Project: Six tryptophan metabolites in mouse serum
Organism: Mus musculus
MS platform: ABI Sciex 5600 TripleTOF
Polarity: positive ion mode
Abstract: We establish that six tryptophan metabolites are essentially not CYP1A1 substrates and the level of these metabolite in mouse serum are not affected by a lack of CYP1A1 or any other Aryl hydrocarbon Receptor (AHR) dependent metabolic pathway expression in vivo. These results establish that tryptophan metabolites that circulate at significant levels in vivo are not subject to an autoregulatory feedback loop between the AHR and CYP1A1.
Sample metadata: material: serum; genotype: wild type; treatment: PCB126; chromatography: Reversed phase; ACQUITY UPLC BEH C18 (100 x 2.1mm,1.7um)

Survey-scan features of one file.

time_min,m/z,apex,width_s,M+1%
0.52,211.0581,8.1e1,24,-
0.52,584.4091,7.8e1,24,-
0.52,183.9645,7.0e1,14,-
0.56,429.2450,4.0e2,12,-
0.56,468.3255,3.1e2,10,-
0.56,390.2531,2.8e2,10,-
0.56,483.3538,2.4e2,26,51
0.56,249.1817,2.1e2,31,-
0.56,257.1009,2.1e2,19,-
0.56,547.3460,2.0e2,45,-
0.56,241.0689,1.8e2,17,-
0.56,69.0112,1.6e2,38,-
0.56,115.9633,1.5e2,21,-
0.56,432.2649,1.2e2,26,-
0.56,327.1438,1.1e2,21,-
0.56,331.8137,1.0e2,17,-
0.56,314.1661,8.5e1,24,-
0.56,633.3815,6.0e1,21,-
0.60,410.2812,3.6e2,12,-
0.60,193.9266,2.8e2,36,-
0.60,575.3391,2.2e2,21,-
0.60,526.3641,1.9e2,33,-
0.60,155.0689,1.7e2,45,-
0.60,279.1809,1.6e2,26,-
0.60,161.0125,1.5e2,40,-
0.60,136.9244,1.5e2,14,-
0.60,185.9252,1.4e2,31,-
0.60,460.2602,1.3e2,21,-
0.60,286.8309,1.2e2,31,-
0.60,397.2288,1.2e2,24,-
0.60,69.0439,1.1e2,26,-
0.60,284.8337,1.0e2,33,-
0.60,81.0696,9.8e1,26,-
0.60,179.1046,8.9e1,19,-
0.64,258.1404,1.1e2,17,-
0.64,384.3088,9.2e1,17,-
0.68,352.2393,1.1e2,24,-
0.68,360.2063,1.0e2,19,-
0.68,177.9482,9.6e1,24,-
0.71,583.4069,2.1e2,14,-
0.71,512.3413,2.0e2,24,-
0.71,385.2203,1.9e2,12,-
0.71,281.0514,1.2e2,24,-
0.71,356.0719,1.1e2,14,-
0.71,286.1337,1.0e2,36,-
0.71,344.1766,8.5e1,14,-
0.71,313.8480,8.2e1,24,-
0.71,118.9400,7.3e1,14,-
0.75,503.3203,3.4e2,14,-
0.75,146.9357,2.3e2,12,-
0.75,358.1973,1.8e2,14,-
0.75,347.2445,1.5e2,17,-
0.75,315.1433,1.3e2,14,-
0.75,115.9386,1.3e2,12,-
0.75,310.2270,1.1e2,12,-
0.75,155.0017,1.1e2,12,-
0.75,599.4350,1.1e2,12,-
0.75,357.1518,1.0e2,14,-
0.75,308.2094,9.5e1,33,-
0.75,448.3007,9.2e1,14,-
0.75,663.4299,8.4e1,12,-
0.75,191.1052,7.5e1,26,-
0.75,129.9704,7.4e1,10,-
0.79,445.1207,1.1e2,14,-
0.87,111.0096,1.4e3,7,-
0.87,112.0061,1.2e3,7,-
0.87,151.0351,3.7e2,7,-
0.95,130.0862,1.8e3,21,-
1.07,156.0759,9.4e2,17,-
1.11,126.0204,7.0e2,12,-
1.15,380.9676,1.9e3,12,-
1.19,367.1240,1.6e3,10,-
1.19,370.0738,1.1e3,14,-
1.19,162.0760,9.5e2,12,-
1.19,98.9837,9.0e2,38,-
1.19,293.1973,7.8e2,19,-
1.27,320.9269,1.2e3,14,-
1.27,359.2040,8.7e2,48,-
1.31,330.0734,1.0e3,12,-
1.31,301.1617,8.7e2,50,-
1.31,451.0302,8.5e2,14,-
1.31,373.2203,7.0e2,52,-
1.31,141.9584,6.6e2,12,-
1.31,257.2489,6.2e2,12,-
1.35,192.0295,4.0e2,19,-
1.43,211.0688,1.2e3,7,-
1.43,157.0347,1.2e3,12,-
1.43,148.0971,1.2e3,7,-
1.43,334.0456,9.7e2,12,-
1.43,53.0133,5.4e2,26,-
1.43,282.1199,5.2e2,14,-
1.47,733.1090,1.9e3,12,-
1.47,426.0094,1.6e3,17,-
1.47,372.1048,1.5e3,19,-
1.47,236.9977,1.1e3,12,-
1.47,159.0263,1.0e3,14,-
1.47,326.0578,9.3e2,7,-
1.47,387.2339,6.9e2,19,-
1.47,302.1209,5.1e2,14,-
1.47,139.0022,3.9e2,19,-
